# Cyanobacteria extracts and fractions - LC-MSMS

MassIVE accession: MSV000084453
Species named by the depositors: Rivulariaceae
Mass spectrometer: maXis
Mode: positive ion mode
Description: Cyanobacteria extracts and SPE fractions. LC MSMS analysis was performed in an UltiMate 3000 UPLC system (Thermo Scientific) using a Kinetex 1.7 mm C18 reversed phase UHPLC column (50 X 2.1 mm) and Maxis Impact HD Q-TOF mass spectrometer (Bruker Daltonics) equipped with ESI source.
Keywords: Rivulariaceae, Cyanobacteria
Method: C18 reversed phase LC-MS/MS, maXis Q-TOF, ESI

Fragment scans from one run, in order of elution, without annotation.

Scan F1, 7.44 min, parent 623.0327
#mz	INTENSITY
623.0322	100.00
540.0035	97.41
477.9849	39.13
558.0157	32.98
393.9633	21.24
455.9827	19.50
475.9899	18.72
413.9709	13.79
415.9666	11.77
331.9430	10.27

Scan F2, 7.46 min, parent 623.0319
#mz	INTENSITY
623.0311	100.00
540.0029	78.33
477.9850	28.86
558.0140	25.68
475.9897	16.55
393.9629	16.51
455.9817	14.19
415.9652	11.65
541.0067	10.76
413.9685	10.25

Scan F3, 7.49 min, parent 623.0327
#mz	INTENSITY
623.0320	100.00
540.0029	84.70
477.9848	32.33
558.0164	26.15
393.9639	20.88
475.9892	16.93
413.9701	13.91
455.9829	13.35
415.9647	9.25
331.9428	8.94

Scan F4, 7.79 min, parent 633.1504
#mz	INTENSITY
633.1500	100.00
358.0602	1.77
294.8465	1.30
356.0602	1.18
184.8726	1.04
223.0495	1.03
300.0463	0.98
329.2413	0.92
285.0036	0.91
226.9430	0.80

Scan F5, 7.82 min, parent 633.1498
#mz	INTENSITY
633.1500	100.00
357.0586	1.16
184.8676	0.84
225.0438	0.73
223.0476	0.66
356.0652	0.59
355.0583	0.58

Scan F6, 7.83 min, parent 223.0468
#mz	INTENSITY
208.9939	100.00
190.9825	62.65
207.0136	58.64
155.9508	27.56
132.9336	24.91
73.0155	19.27
115.8962	12.13
208.0125	11.79
192.9783	11.46

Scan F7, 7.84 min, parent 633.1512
#mz	INTENSITY
633.1486	100.00
184.8679	5.92
284.8015	2.87
226.9337	2.13
362.8541	1.95
346.7751	1.91
373.1882	1.42
160.8916	1.40
599.3943	1.40
90.9470	1.38

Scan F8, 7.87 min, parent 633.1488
#mz	INTENSITY
633.1522	100.00
184.8695	9.81
346.7739	2.81
226.9286	2.49
107.9379	2.36

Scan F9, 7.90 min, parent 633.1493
#mz	INTENSITY
633.1529	100.00
284.8056	8.67
184.8694	8.53
158.9430	8.37
243.8365	8.29
294.8488	6.09
631.3961	5.86
226.9313	5.71
242.8352	5.71
346.7774	5.71

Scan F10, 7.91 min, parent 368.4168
#mz	INTENSITY
368.4159	100.00
184.8683	24.85
324.3115	3.60
284.9951	2.91
366.3633	2.83

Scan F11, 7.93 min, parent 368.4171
#mz	INTENSITY
368.4161	100.00
184.8682	18.88
186.8645	3.27
292.7957	3.02
162.8869	2.94

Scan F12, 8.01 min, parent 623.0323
#mz	INTENSITY
623.0316	100.00
540.0032	83.48
477.9843	30.10
558.0150	24.37
475.9897	18.32
393.9626	16.06
455.9821	12.76
415.9619	11.00
413.9677	10.94
541.0049	9.47

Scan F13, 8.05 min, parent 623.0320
#mz	INTENSITY
623.0319	100.00
540.0040	79.95
558.0132	29.58
477.9843	28.94
393.9643	19.75
475.9900	16.39
455.9819	15.88
415.9664	9.99
413.9690	9.92
541.0072	9.73

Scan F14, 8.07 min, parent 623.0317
#mz	INTENSITY
623.0320	100.00
540.0035	72.31
477.9861	28.25
558.0173	27.12
475.9868	16.87
393.9635	16.81
455.9822	15.00
413.9708	12.03
541.0059	9.75
415.9668	8.11

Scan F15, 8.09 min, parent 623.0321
#mz	INTENSITY
623.0320	100.00
540.0027	85.17
558.0170	25.70
477.9843	25.09
475.9893	16.71
393.9620	15.66
455.9823	13.14
415.9657	10.93
413.9694	9.97
541.0084	8.52

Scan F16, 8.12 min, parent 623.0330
#mz	INTENSITY
623.0323	100.00
540.0043	79.87
477.9848	27.18
558.0129	25.42
393.9632	19.03
475.9884	16.18
455.9832	15.23
413.9687	12.61
415.9659	10.24
541.0061	9.30

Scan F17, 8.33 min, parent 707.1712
#mz	INTENSITY
707.1699	100.00
184.8695	3.71
284.8019	3.62
355.0616	2.17
342.7636	1.93
200.9328	1.85
446.7059	1.72
607.3907	1.54
357.0545	1.53
431.0794	1.41

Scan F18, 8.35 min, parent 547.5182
#mz	INTENSITY
210.1674	100.00
184.8699	34.18
284.8031	18.37
227.1937	14.58
211.1714	8.73
294.8483	6.53
390.2174	5.62
242.8339	5.47
530.4807	5.32
228.2028	5.24

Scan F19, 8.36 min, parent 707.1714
#mz	INTENSITY
707.1705	100.00
357.0571	2.35
355.0597	1.50
356.0620	1.26
361.0186	1.16
299.0475	1.05
184.8705	0.96
359.0195	0.94
223.0458	0.85
225.0389	0.66

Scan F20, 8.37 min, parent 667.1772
#mz	INTENSITY
359.0198	100.00
341.0067	40.65
239.0779	25.78
429.0822	25.05
360.0209	23.36
284.9972	21.72
149.0204	20.78
361.0151	20.29
73.0152	20.00
225.0253	19.23

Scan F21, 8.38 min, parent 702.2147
#mz	INTENSITY
355.0593	100.00
359.0202	52.54
223.0469	47.05
299.0493	45.24
356.0621	44.43
284.8028	33.59
284.9978	32.20
371.0946	31.49
184.8708	29.98
429.0858	29.20

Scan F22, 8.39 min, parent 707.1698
#mz	INTENSITY
707.1697	100.00
184.8707	6.44
284.7981	6.29
226.9333	2.91
446.6969	2.69
200.9301	2.43
223.0478	2.22
346.7838	2.12
301.0506	1.95
359.0183	1.95

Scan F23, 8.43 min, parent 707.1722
#mz	INTENSITY
707.1682	100.00
284.8026	19.19
446.7054	13.92
200.9341	10.10
184.8701	8.77
158.9418	7.59
285.8011	7.12
447.7008	6.67
80.9176	5.15
190.8829	4.95

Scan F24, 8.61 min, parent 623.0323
#mz	INTENSITY
623.0322	100.00
540.0038	92.11
477.9854	28.69
558.0152	28.30
393.9638	22.98
475.9882	22.10
455.9829	14.89
413.9708	12.05
415.9654	10.11
351.9497	8.50

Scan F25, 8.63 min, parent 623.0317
#mz	INTENSITY
623.0322	100.00
540.0038	79.74
558.0154	25.22
477.9843	25.00
393.9630	16.26
475.9902	15.78
455.9819	14.23
413.9713	12.47
541.0074	10.93
415.9665	10.47

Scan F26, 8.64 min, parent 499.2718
#mz	INTENSITY
499.2702	100.00
184.8693	12.98
284.8009	10.89
162.8844	6.58
252.8604	6.47
190.8833	4.50
302.8197	3.79
286.7998	2.94
497.2531	2.94
80.9177	2.90

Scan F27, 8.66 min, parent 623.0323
#mz	INTENSITY
623.0319	100.00
540.0032	75.49
477.9844	26.26
558.0163	23.36
475.9902	14.97
393.9642	14.13
455.9829	11.92
413.9693	10.39
541.0088	10.17
331.9424	6.84

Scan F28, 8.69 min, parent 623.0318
#mz	INTENSITY
623.0311	100.00
540.0039	88.08
477.9838	30.26
558.0152	27.77
475.9887	19.47
393.9644	16.56
455.9814	16.11
413.9682	12.07
541.0068	10.58
415.9650	10.08

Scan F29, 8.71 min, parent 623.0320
#mz	INTENSITY
623.0325	100.00
540.0039	86.08
477.9847	31.60
558.0165	28.63
393.9648	18.32
455.9841	13.12
475.9894	12.47
413.9695	10.98
415.9630	10.38
541.0060	10.31

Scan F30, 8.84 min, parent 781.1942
#mz	INTENSITY
781.1913	100.00
357.0558	4.33
356.0627	4.22
355.0596	3.57
223.0457	2.27
284.8018	2.24
342.7641	1.62
372.0879	1.46
299.0480	1.45
359.0161	1.42

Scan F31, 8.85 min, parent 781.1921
#mz	INTENSITY
781.1908	100.00
356.0623	4.77
355.0619	4.60
357.0594	3.55
371.0934	1.73
358.0587	1.67
73.0149	1.64
223.0463	1.58
300.0512	1.52
299.0482	1.30

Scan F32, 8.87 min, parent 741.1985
#mz	INTENSITY
299.0502	100.00
359.0208	37.92
167.0339	28.98
281.0378	27.86
239.0789	26.42
149.0220	25.17
225.0260	20.54
355.0602	19.59
415.0262	19.37
300.0522	16.43

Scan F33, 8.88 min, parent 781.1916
#mz	INTENSITY
781.1913	100.00
284.7999	6.71
357.0575	3.79
356.0567	3.63
226.9311	2.73
342.7659	2.70
359.0248	2.64
361.0186	2.60
355.0576	2.55
224.0475	2.25

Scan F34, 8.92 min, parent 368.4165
#mz	INTENSITY
368.4169	100.00
184.8679	21.48
284.2837	2.70
80.9156	2.43
162.8872	2.30

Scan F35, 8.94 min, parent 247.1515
#mz	INTENSITY
124.0615	100.00
148.0640	23.19
165.0911	12.15
107.0305	10.14
189.0923	5.75
125.0640	4.97
135.9445	4.91

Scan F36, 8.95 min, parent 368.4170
#mz	INTENSITY
368.4169	100.00
184.8688	17.71
185.8702	5.57
71.0573	2.25

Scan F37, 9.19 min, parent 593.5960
#mz	INTENSITY
310.2986	100.00
327.3267	35.45
309.3163	21.68
311.2982	20.43
328.3311	8.16
593.6048	7.55
312.3070	3.57
184.8701	3.27

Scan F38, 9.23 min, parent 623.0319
#mz	INTENSITY
623.0330	100.00
540.0031	92.75
477.9828	32.93
558.0152	28.47
393.9630	23.78
455.9807	21.32
413.9718	16.38
475.9894	14.42
415.9663	13.37
541.0048	11.45

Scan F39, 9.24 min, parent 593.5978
#mz	INTENSITY
310.2990	100.00
327.3283	30.49
309.3169	21.12
311.3028	18.91
593.6020	5.72
328.3290	4.78
90.9469	4.16
184.8683	3.52

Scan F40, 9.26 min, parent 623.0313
#mz	INTENSITY
623.0317	100.00
540.0047	77.67
558.0139	31.05
477.9847	30.94
455.9817	16.36
393.9627	15.26
475.9880	12.63
415.9656	10.77
331.9450	10.54
541.0051	9.51

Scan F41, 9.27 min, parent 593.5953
#mz	INTENSITY
310.2993	100.00
311.3024	25.07
327.3262	24.58
309.3162	17.48
328.3300	5.53
593.5961	5.34
284.7997	4.15
90.9478	3.84

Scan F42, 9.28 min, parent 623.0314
#mz	INTENSITY
623.0308	100.00
540.0032	85.20
477.9836	32.31
558.0155	29.10
393.9645	21.10
475.9913	19.32
455.9795	17.66
413.9694	11.14
541.0073	7.89
415.9649	7.19

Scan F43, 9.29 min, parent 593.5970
#mz	INTENSITY
310.2990	100.00
327.3252	28.47
311.3051	24.18
309.3142	17.10
593.5950	8.35
90.9472	6.49
328.3306	5.00
184.8666	3.55
190.8830	3.55
252.8560	3.46

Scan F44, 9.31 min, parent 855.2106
#mz	INTENSITY
855.2105	100.00
355.0606	15.99
357.0581	11.72
356.0624	10.01
371.0897	5.72
359.0193	5.31
299.0484	4.66
223.0468	4.65
361.0174	3.88
372.0943	3.52

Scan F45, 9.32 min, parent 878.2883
#mz	INTENSITY
541.1170	100.00
542.1204	46.48
467.0971	38.28
543.1165	36.67
433.0677	25.51
355.0586	25.34
359.0475	24.52
468.0978	22.63
615.1341	17.60
469.0978	11.43

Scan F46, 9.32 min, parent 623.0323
#mz	INTENSITY
623.0314	100.00
540.0036	77.48
477.9862	34.67
558.0151	26.03
393.9648	15.97
455.9831	14.47
475.9885	11.92
541.0074	10.59
331.9452	10.25
413.9748	9.87

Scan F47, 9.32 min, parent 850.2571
#mz	INTENSITY
355.0601	100.00
371.0924	50.00
299.0488	47.85
356.0616	42.63
359.0183	39.50
357.0596	29.59
223.0464	28.10
429.0797	25.88
284.9952	21.52
281.0384	17.76

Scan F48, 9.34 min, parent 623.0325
#mz	INTENSITY
623.0301	100.00
540.0031	86.90
558.0145	33.62
477.9821	32.12
393.9643	22.21
475.9888	19.44
455.9809	15.70
413.9683	11.98
331.9448	11.17
541.0026	9.02

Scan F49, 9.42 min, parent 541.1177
#mz	INTENSITY
541.1175	100.00
282.2678	6.07
200.9334	3.59
299.0486	3.36
151.0192	2.60
301.0489	2.52
184.8697	2.39
256.2534	2.22
149.0215	2.09
283.2656	2.06

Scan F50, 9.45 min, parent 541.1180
#mz	INTENSITY
541.1179	100.00
301.0498	5.36
283.0334	2.93
299.0507	2.69
281.0382	2.34
300.0515	2.14
167.0355	2.03
302.0486	2.00
417.0295	1.98
149.0200	1.85

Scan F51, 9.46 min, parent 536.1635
#mz	INTENSITY
299.0502	100.00
281.0382	37.45
344.9666	23.93
300.0488	23.13
167.0346	21.79
415.0279	20.06
149.0210	18.91
282.2671	18.29
301.0470	12.72
282.0380	11.65

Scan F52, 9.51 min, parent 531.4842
#mz	INTENSITY
531.4827	100.00
158.9430	38.21
226.9342	34.30
90.9474	32.57
146.9798	6.54
107.9380	5.15
200.9332	4.52
406.7881	3.72
529.3972	3.59
299.1059	3.38

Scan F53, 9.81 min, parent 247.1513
#mz	INTENSITY
124.0606	100.00
148.0627	24.76
107.0346	15.06
145.9421	8.86
80.9162	6.95
165.0923	6.29
135.9452	6.04
117.9322	5.46

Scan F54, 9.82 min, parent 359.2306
#mz	INTENSITY
359.2305	100.00
158.9427	21.57
90.9469	18.20
357.1938	7.03
226.9403	5.50

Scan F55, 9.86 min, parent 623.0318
#mz	INTENSITY
623.0307	100.00
540.0064	93.91
477.9879	33.88
558.0141	21.75
226.9346	17.16
475.9925	15.09
415.9688	14.30
216.9032	13.42
331.9378	12.40
455.9839	12.09

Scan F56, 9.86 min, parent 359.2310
#mz	INTENSITY
359.2309	100.00
158.9425	12.93
90.9472	11.24
357.1926	9.14
189.0271	4.54

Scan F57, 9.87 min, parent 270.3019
#mz	INTENSITY
270.3014	100.00
186.2011	43.04
226.2358	19.13
184.1822	6.65
83.0529	5.84
187.2057	5.22
227.2418	5.15

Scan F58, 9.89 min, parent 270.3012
#mz	INTENSITY
270.3011	100.00
186.2022	34.89
226.2355	18.25
230.1221	7.29
93.0426	5.51
134.9796	5.22
268.2416	4.65

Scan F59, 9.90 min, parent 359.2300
#mz	INTENSITY
359.2304	100.00
90.9460	21.59
226.9353	8.95
184.8686	7.62
357.1957	7.17
158.9399	6.81
222.9839	5.99
319.0568	5.10

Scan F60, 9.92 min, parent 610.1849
#mz	INTENSITY
355.0605	100.00
239.0799	35.84
299.0497	33.94
284.9969	26.12
356.0611	24.15
200.9328	20.63
221.0681	16.72
149.0220	14.70
281.0370	14.12
357.0583	12.59

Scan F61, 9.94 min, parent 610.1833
#mz	INTENSITY
355.0604	100.00
299.0501	37.87
239.0791	37.77
284.9970	31.25
356.0620	30.57
167.0345	18.62
357.0603	18.43
221.0669	17.81
281.0382	14.70
266.9845	13.61

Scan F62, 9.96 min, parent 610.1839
#mz	INTENSITY
355.0609	100.00
239.0784	38.50
299.0495	37.18
284.9969	35.06
356.0611	33.76
221.0657	21.88
357.0584	20.52
149.0216	15.60
167.0338	14.75
281.0382	13.46

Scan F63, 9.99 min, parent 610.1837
#mz	INTENSITY
355.0602	100.00
200.9330	57.96
356.0621	53.52
284.9970	34.30
299.0481	32.76
239.0777	32.10
149.0215	28.22
221.0646	24.06
158.9417	20.69
357.0619	18.79

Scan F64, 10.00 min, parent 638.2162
#mz	INTENSITY
226.9354	100.00
158.9417	62.30
200.9326	46.02
635.5579	25.73
216.9065	13.37
162.9772	11.56
437.1824	9.68
636.5709	9.32
132.9634	9.25
266.9702	8.89

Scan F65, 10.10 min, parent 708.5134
#mz	INTENSITY
607.3906	100.00
551.3258	97.12
495.2629	83.64
663.4542	79.83
664.4576	41.53
608.3940	40.60
552.3297	39.77
496.2664	30.35
439.1965	17.38
665.4620	11.15

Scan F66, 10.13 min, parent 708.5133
#mz	INTENSITY
551.3259	100.00
495.2622	92.33
607.3903	90.58
663.4536	73.54
608.3929	41.19
552.3297	37.67
664.4577	35.45
496.2651	30.35
439.1974	17.94
665.4633	7.91

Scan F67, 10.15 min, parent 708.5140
#mz	INTENSITY
551.3261	100.00
495.2620	92.48
607.3906	85.64
663.4544	65.33
608.3943	37.11
552.3301	35.47
496.2669	32.03
664.4590	29.27
439.1992	16.25
609.3966	7.26

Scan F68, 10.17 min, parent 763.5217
#mz	INTENSITY
226.9351	100.00
101.0432	94.04
158.9400	28.64
216.9038	21.13
362.9154	18.71
102.0476	12.67
90.9467	11.40
352.8872	10.33
218.9039	8.05
175.0150	6.37

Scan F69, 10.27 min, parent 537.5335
#mz	INTENSITY
282.2666	100.00
283.2692	20.51
281.2809	15.99
299.2925	15.86
300.2979	4.51

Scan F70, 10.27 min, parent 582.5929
#mz	INTENSITY
282.2665	100.00
299.2942	44.51
281.2835	28.78
283.2696	22.78
537.5333	17.38
300.2971	8.13
538.5372	4.91

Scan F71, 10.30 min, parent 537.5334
#mz	INTENSITY
282.2668	100.00
299.2935	22.55
283.2689	20.61
281.2827	17.68

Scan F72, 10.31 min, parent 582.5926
#mz	INTENSITY
282.2659	100.00
299.2944	48.90
281.2833	25.27
283.2698	23.96
537.5332	16.74
300.2953	10.05
158.9410	8.75
538.5363	6.54
226.9329	4.32

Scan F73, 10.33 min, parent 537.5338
#mz	INTENSITY
282.2657	100.00
299.2935	19.15
283.2697	18.08
200.9320	15.58
281.2822	13.24
158.9416	5.26
90.9462	3.97
300.2961	3.82

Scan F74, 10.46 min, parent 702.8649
#mz	INTENSITY
226.9346	100.00
158.9417	37.06
362.9187	15.93
90.9460	11.16
294.9241	10.91
156.9650	4.18
227.9392	3.75

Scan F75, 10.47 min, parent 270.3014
#mz	INTENSITY
270.3016	100.00
186.2031	27.93
226.2383	13.60
184.1840	5.26
102.1011	5.08
187.2088	3.47
132.9656	3.33
85.0718	2.77
142.1355	2.63
83.0557	2.52

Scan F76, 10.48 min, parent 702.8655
#mz	INTENSITY
226.9352	100.00
158.9416	22.77
362.9185	14.37
90.9475	11.57
294.9264	7.22
430.9028	4.59
551.3214	3.59
227.9402	3.48

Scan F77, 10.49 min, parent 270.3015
#mz	INTENSITY
270.3014	100.00
186.2028	36.65
226.2359	9.09
204.0415	7.87
102.0979	4.00
187.2047	3.96
254.2326	3.70
97.0712	3.28

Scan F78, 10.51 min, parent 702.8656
#mz	INTENSITY
226.9347	100.00
158.9417	21.83
362.9187	15.19
90.9468	7.86
294.9282	3.84
607.3887	3.46
430.9088	3.19
227.9386	3.02

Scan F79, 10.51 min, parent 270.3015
#mz	INTENSITY
270.3025	100.00
186.2009	38.23
226.2373	16.05
134.9797	4.43
204.0473	3.72
83.0584	3.34
185.1897	2.97
230.1276	2.94
268.2425	2.57
227.2401	2.40

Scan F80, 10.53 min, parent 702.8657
#mz	INTENSITY
226.9350	100.00
158.9412	27.37
362.9170	13.61
90.9485	9.00
294.9301	4.46
227.9411	3.92
430.9113	3.19

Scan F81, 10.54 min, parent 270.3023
#mz	INTENSITY
270.3015	100.00
186.2026	32.15
226.2377	14.59
187.2072	7.75
268.2509	3.96
134.9803	3.79
204.0464	3.42
230.1270	3.34
70.0417	2.80

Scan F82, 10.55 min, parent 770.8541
#mz	INTENSITY
226.9345	100.00
362.9150	29.42
158.9422	20.61
430.9081	10.37
294.9275	9.16
227.9409	6.46
298.9578	3.63
216.9072	3.18

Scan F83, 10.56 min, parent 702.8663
#mz	INTENSITY
226.9344	100.00
158.9419	23.65
362.9174	17.07
90.9479	9.77
227.9373	4.99
430.9092	4.29
294.9253	3.29

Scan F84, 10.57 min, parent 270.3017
#mz	INTENSITY
270.3005	100.00
186.2009	35.82
187.2065	7.32
226.2370	6.57
227.2386	5.98
230.1247	5.50
102.1013	4.75
184.1860	2.45

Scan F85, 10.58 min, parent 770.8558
#mz	INTENSITY
226.9354	100.00
362.9162	26.32
158.9422	17.52
90.9472	7.42
430.9043	6.76
294.9259	5.22
200.9343	3.62
298.9653	3.42
635.1580	3.28
568.9809	3.16

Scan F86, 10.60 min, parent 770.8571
#mz	INTENSITY
226.9350	100.00
158.9425	24.41
362.9169	22.03
430.9069	10.71
294.9266	8.38
227.9379	4.58
90.9491	3.44
200.9330	3.30
216.9035	3.02

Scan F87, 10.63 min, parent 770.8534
#mz	INTENSITY
226.9342	100.00
362.9171	20.97
430.9058	13.67
158.9422	10.62
90.9474	6.86
200.9334	5.83
294.9290	5.60

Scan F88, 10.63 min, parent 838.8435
#mz	INTENSITY
226.9354	100.00
362.9177	46.53
430.9079	44.75
498.8993	12.57
294.9295	10.78
158.9423	7.81
200.9347	7.32
90.9478	5.63
227.9354	4.36
364.9240	4.30

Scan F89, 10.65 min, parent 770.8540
#mz	INTENSITY
226.9349	100.00
158.9416	16.75
362.9154	13.77
294.9262	5.63
430.9076	5.55
227.9414	4.35
90.9464	3.62

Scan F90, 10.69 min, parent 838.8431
#mz	INTENSITY
226.9342	100.00
362.9194	37.48
430.9098	27.03
158.9409	11.04
294.9303	10.74
200.9372	6.83
566.8869	5.49
498.8949	4.41
90.9481	3.30
227.9408	3.07

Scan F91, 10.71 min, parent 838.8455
#mz	INTENSITY
226.9361	100.00
430.9058	44.19
362.9167	40.65
158.9414	11.64
294.9258	11.06
200.9318	7.69
566.8858	6.84
363.9178	5.85
227.9409	5.58
296.9800	4.05

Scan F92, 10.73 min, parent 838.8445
#mz	INTENSITY
226.9350	100.00
362.9174	50.39
430.9094	26.54
158.9423	16.69
294.9253	9.50
498.8996	6.00
431.9086	5.36
200.9352	4.41
571.0185	3.31

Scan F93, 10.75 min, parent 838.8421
#mz	INTENSITY
226.9349	100.00
362.9171	36.96
430.9061	31.88
294.9262	11.91
158.9409	10.30
498.8998	6.63
227.9408	3.57
431.9154	3.41
268.9492	3.09

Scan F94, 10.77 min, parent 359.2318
#mz	INTENSITY
359.2314	100.00
90.9473	56.01
158.9415	16.85
156.9648	11.53
226.9357	11.25
357.1919	8.06
225.0545	3.92

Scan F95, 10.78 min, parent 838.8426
#mz	INTENSITY
226.9347	100.00
362.9165	34.11
430.9094	20.07
294.9266	11.50
158.9416	8.19
498.8995	7.19
227.9381	3.86
200.9293	3.59

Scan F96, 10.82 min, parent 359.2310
#mz	INTENSITY
359.2302	100.00
90.9470	66.21
158.9427	35.38
357.2031	10.82
226.9353	10.52
357.1499	4.06

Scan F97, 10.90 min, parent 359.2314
#mz	INTENSITY
359.2310	100.00
90.9480	66.89
158.9413	34.52
226.9354	8.66

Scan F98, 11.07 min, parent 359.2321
#mz	INTENSITY
359.2313	100.00
90.9473	68.26
158.9424	31.32
226.9313	6.85
222.9605	6.18
156.9656	5.33

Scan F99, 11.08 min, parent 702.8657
#mz	INTENSITY
226.9350	100.00
158.9419	25.83
362.9168	11.71
430.9059	9.31
90.9475	8.61
294.9246	6.35
227.9352	5.27

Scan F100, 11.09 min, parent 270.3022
#mz	INTENSITY
270.3017	100.00
186.2014	22.49
226.2374	15.48
102.0989	6.82
268.2527	5.50
132.9649	4.75
254.2366	3.92
85.0697	3.28
134.9790	2.60
